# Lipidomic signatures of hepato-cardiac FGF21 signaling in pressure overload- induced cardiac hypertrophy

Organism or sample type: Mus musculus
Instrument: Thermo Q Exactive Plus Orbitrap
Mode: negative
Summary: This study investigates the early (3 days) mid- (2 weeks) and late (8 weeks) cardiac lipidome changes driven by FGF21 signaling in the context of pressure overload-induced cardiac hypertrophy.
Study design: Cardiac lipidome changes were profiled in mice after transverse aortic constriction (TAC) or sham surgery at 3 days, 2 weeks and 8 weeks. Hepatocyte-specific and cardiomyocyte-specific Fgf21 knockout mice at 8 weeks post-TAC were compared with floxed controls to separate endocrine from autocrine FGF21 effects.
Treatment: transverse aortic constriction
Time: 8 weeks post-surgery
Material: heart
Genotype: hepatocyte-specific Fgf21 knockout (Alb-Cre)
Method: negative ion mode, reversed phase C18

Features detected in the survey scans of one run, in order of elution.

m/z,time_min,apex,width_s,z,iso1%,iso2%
244.8228,8.61,1.1e5,8,-,-,-
591.0475,8.61,7.6e4,12,-,-,-
451.0393,8.61,7.2e4,55,-,-,-
205.8770,8.61,7.0e4,5,-,-,-
431.0160,8.61,6.4e4,12,-,-,-
330.8576,8.61,5.9e4,6,-,-,-
246.8236,8.63,1.8e5,12,-,-,-
336.8561,8.63,9.8e4,7,-,-,-
248.8258,8.63,8.3e4,4,-,-,-
334.8555,8.63,8.1e4,5,-,-,-
242.8232,8.63,7.7e4,7,-,-,-
211.8493,8.63,6.7e4,5,-,-,-
150.8882,8.63,6.7e4,9,-,-,-
333.8564,8.63,6.6e4,5,-,-,-
172.0968,8.64,3.5e5,9,-,-,-
690.5088,8.64,3.2e5,7,1,31,-
242.9056,8.64,1.2e5,7,-,-,-
839.6197,8.64,1.1e5,9,-,-,-
906.6239,8.64,7.9e4,9,1,78,-
199.8502,8.64,7.2e4,7,-,-,-
736.5298,8.66,2.6e5,9,1,44,-
779.5651,8.66,6.5e4,10,-,-,-
859.5880,8.68,3.8e5,10,1,68,20
818.5728,8.68,2.4e5,7,1,60,-
850.5614,8.68,1.0e5,35,-,-,-
212.9973,8.68,8.3e4,16,-,-,-
347.0141,8.68,7.4e4,11,-,-,-
751.5396,8.68,6.7e4,8,-,-,-
164.8943,8.69,3.1e5,11,-,-,-
608.5268,8.69,3.0e5,7,1,44,-
789.6144,8.69,1.1e5,8,-,-,-
291.0074,8.69,1.1e5,27,-,-,-
625.5168,8.69,7.2e4,6,-,-,-
727.5487,8.69,6.1e4,7,-,-,-
367.0042,8.69,6.0e4,8,-,-,-
777.6137,8.70,3.1e5,8,1,44,-
802.5608,8.71,6.5e4,14,-,-,-
236.9953,8.71,6.5e4,55,-,-,-
493.0495,8.71,6.1e4,10,-,-,-
207.0043,8.71,5.9e4,55,-,-,-
726.5463,8.73,9.1e4,9,-,-,-
162.8872,8.73,8.3e4,22,-,-,-
419.0331,8.73,7.7e4,30,-,-,-
152.9957,8.73,7.3e4,46,-,-,-
772.5959,8.73,7.0e4,8,-,-,-
533.0426,8.73,7.0e4,53,-,-,-
371.0151,8.73,6.4e4,24,-,-,-
206.9416,8.74,2.1e5,9,-,-,-
593.0434,8.74,7.1e4,14,-,-,-
785.5541,8.74,6.2e4,10,-,-,-
395.0155,8.74,6.0e4,26,-,-,-
499.0207,8.74,5.9e4,10,-,-,-
413.0059,8.74,5.9e4,17,-,-,-
762.5452,8.75,2.3e5,9,1,53,-
822.5626,8.75,6.8e4,9,-,-,-
200.9392,8.76,2.4e5,22,-,-,-
838.5969,8.76,1.2e5,10,-,-,-
206.9719,8.76,7.3e4,17,-,-,-
308.9981,8.76,7.1e4,7,-,-,-
365.0249,8.76,7.0e4,7,-,-,-
219.0044,8.76,6.4e4,57,-,-,-
202.9388,8.78,3.9e5,22,-,-,-
770.5557,8.78,1.4e5,7,-,-,-
230.9312,8.78,8.2e4,19,-,-,-
455.0145,8.78,7.6e4,13,-,-,-
172.8886,8.78,7.5e4,23,-,-,-
337.0298,8.78,7.5e4,27,-,-,-
154.9913,8.78,7.0e4,55,-,-,-
381.0196,8.78,5.9e4,8,-,-,-
198.9409,8.79,3.3e5,22,-,-,-
820.5645,8.79,2.4e5,12,-,-,-
203.9402,8.79,2.3e5,22,-,-,-
898.5807,8.79,1.8e5,13,1,42,-
792.5773,8.79,1.2e5,12,1,59,-
784.5502,8.79,1.2e5,12,-,-,-
279.2331,8.79,7.4e4,11,-,-,-
772.5779,8.79,7.0e4,7,-,-,-
543.0467,8.79,6.8e4,55,-,-,-
209.0033,8.79,6.5e4,30,-,-,-
397.0310,8.79,6.3e4,27,-,-,-
315.0078,8.79,6.2e4,19,-,-,-
232.9295,8.79,6.1e4,15,-,-,-
235.9305,8.79,6.1e4,16,-,-,-
163.8885,8.79,6.1e4,15,-,-,-
238.9320,8.79,6.0e4,17,-,-,-
847.5826,8.80,2.9e5,15,1,55,21
944.5698,8.80,2.5e5,15,1,67,24
163.8865,8.80,1.8e5,31,-,-,-
236.9299,8.80,1.3e5,23,-,-,-
197.0023,8.80,7.7e4,55,-,-,-
575.0531,8.80,6.5e4,19,-,-,-
403.0218,8.80,6.0e4,31,-,-,-
181.0860,8.80,5.9e4,36,-,-,-
158.8919,8.82,3.6e5,27,-,-,-
978.5234,8.82,2.0e5,15,-,-,-
221.8782,8.82,1.4e5,23,-,-,-
159.8837,8.83,3.3e5,27,1,20,24
771.5747,8.83,2.5e5,12,-,-,-
778.5404,8.83,1.9e5,10,1,45,-
160.8850,8.83,1.7e5,26,-,-,-
